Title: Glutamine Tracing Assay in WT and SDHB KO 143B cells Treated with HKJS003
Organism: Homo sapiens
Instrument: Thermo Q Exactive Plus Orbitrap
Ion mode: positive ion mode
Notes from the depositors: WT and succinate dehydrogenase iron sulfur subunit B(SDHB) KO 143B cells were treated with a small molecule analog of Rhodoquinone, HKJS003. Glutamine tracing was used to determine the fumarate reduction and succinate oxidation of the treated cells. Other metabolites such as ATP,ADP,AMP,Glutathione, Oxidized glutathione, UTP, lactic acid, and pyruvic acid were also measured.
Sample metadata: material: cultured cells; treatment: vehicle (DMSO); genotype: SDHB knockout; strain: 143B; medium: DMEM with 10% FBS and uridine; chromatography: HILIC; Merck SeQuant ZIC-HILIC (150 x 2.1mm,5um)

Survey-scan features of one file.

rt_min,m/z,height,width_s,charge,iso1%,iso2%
11.43,116.071,2.7e6,19,1,6,-
11.43,133.097,2.6e6,19,1,6,-
11.50,88.076,4.1e6,6,-,-,-
11.52,139.123,1.6e6,22,-,-,-
11.62,74.097,1.7e7,15,1,0,-
11.62,72.081,1.1e6,94,-,-,-
11.65,372.035,5.4e5,54,-,-,-
11.67,111.092,9.9e5,7,-,-,-
11.67,369.250,5.2e5,20,1,21,-
11.69,72.081,1.0e6,20,-,-,-
11.69,144.102,7.6e5,19,1,7,-
11.72,161.129,1.6e6,19,1,8,-
11.84,111.092,9.8e5,13,-,-,-
11.86,405.010,4.8e5,13,1,10,6
12.01,74.097,1.6e7,6,1,0,-
12.10,88.076,4.2e6,6,-,-,-
12.20,74.097,1.8e7,9,-,-,-
12.20,111.092,9.3e5,26,-,-,-
12.25,88.076,4.0e6,7,-,-,-
12.25,123.041,9.2e5,64,-,-,-
12.25,146.165,7.3e5,20,-,-,-
12.37,191.077,4.7e5,19,-,-,-
12.42,148.116,1.1e6,19,1,7,-
12.44,74.097,1.8e7,6,1,5,-
12.44,147.113,1.5e7,19,1,0,1
12.44,130.087,9.7e6,19,1,7,-
12.44,84.081,3.8e6,19,1,6,-
12.44,139.123,1.4e6,9,-,-,-
12.44,191.103,8.3e5,19,1,7,-
12.44,146.165,8.3e5,55,-,-,-
12.47,72.081,1.1e6,48,-,-,-
12.47,111.092,9.6e5,10,-,-,-
12.51,138.074,4.7e6,10,-,-,-
12.51,322.077,1.3e6,13,1,12,-
12.51,90.092,9.6e5,87,-,-,-
12.54,88.076,4.8e6,23,-,-,-
12.54,344.059,1.0e6,13,1,12,-
12.56,74.097,1.9e7,10,1,5,-
12.56,137.065,5.9e5,14,-,-,-
12.59,246.181,2.0e6,17,1,12,-
12.61,137.067,7.0e5,29,-,-,-
12.61,83.061,4.7e5,128,-,-,-
12.63,74.097,1.7e7,13,-,-,-
12.66,138.074,6.8e6,23,1,3,-
12.66,111.092,1.0e6,39,-,-,-
12.66,123.041,9.6e5,16,-,-,-
12.68,137.071,8.8e7,27,1,0,-
12.71,88.076,4.5e6,23,-,-,-
12.71,138.068,6.2e5,17,1,10,-
12.73,90.092,8.8e5,14,-,-,-
12.80,123.041,1.0e6,9,-,-,-
12.85,123.041,9.5e5,9,-,-,-
12.85,114.092,6.7e5,51,-,-,-
12.90,197.101,5.1e5,20,1,8,-
12.92,175.119,1.9e7,22,1,7,-
12.92,74.097,1.8e7,19,1,0,-
12.97,139.123,1.4e6,36,-,-,-
13.07,88.076,4.5e6,26,-,-,-
13.09,74.097,1.7e7,12,-,-,-
13.24,146.165,6.2e5,33,-,-,-
13.26,74.097,1.8e7,12,-,-,-
13.43,72.081,1.1e6,46,-,-,-
13.48,90.092,9.3e5,49,-,-,-
13.50,88.076,4.7e6,25,-,-,-
13.72,111.092,9.0e5,15,-,-,-
13.74,74.097,1.8e7,12,1,5,-
13.89,123.041,1.0e6,58,-,-,-
13.91,88.076,4.7e6,20,-,-,-
13.91,90.092,9.4e5,19,-,-,-
13.96,123.041,1.0e6,15,-,-,-
13.99,74.097,1.7e7,4,-,-,-
13.99,111.092,8.5e5,10,-,-,-
14.01,90.092,9.1e5,13,-,-,-
14.03,74.097,1.6e7,7,-,-,-
14.11,146.165,6.2e5,28,-,-,-
14.13,111.092,8.7e5,13,-,-,-
14.33,74.097,1.7e7,9,-,-,-
14.33,90.092,9.2e5,6,-,-,-
14.40,111.092,8.5e5,7,-,-,-
14.42,123.041,1.0e6,58,-,-,-
14.54,74.097,1.8e7,13,-,-,-
14.54,146.165,6.1e5,120,-,-,-
14.62,88.076,4.9e6,16,-,-,-
14.62,90.092,1.0e6,42,-,-,-
14.74,74.097,1.5e7,9,-,-,-
14.76,154.087,1.1e6,6,-,-,-
14.83,74.097,1.8e7,6,1,0,-
14.88,128.954,6.2e5,141,-,-,-
14.91,74.097,1.8e7,17,1,0,-
15.05,111.092,8.6e5,46,-,-,-
15.08,88.076,4.8e6,6,-,-,-
15.08,158.165,1.2e6,70,-,-,-
15.24,123.041,9.6e5,10,-,-,-
15.32,74.097,1.8e7,17,1,0,-
15.39,111.092,8.3e5,16,-,-,-
15.41,88.076,4.9e6,25,-,-,-
15.41,123.041,9.8e5,9,-,-,-
15.44,90.092,1.1e6,36,-,-,-
15.56,74.097,1.9e7,10,1,0,-
15.56,72.081,1.2e6,154,-,-,-
15.83,74.097,1.9e7,7,-,-,-
15.85,90.092,1.0e6,12,-,-,-
15.97,88.076,5.0e6,6,-,-,-
15.97,90.092,1.0e6,9,-,-,-
16.07,111.092,8.6e5,39,-,-,-
16.14,123.041,1.0e6,32,-,-,-
16.24,74.097,1.9e7,6,-,-,-
16.26,146.165,6.3e5,9,-,-,-
16.28,88.076,5.1e6,6,-,-,-
16.33,74.097,1.9e7,9,-,-,-
16.36,128.954,8.6e5,45,-,-,-
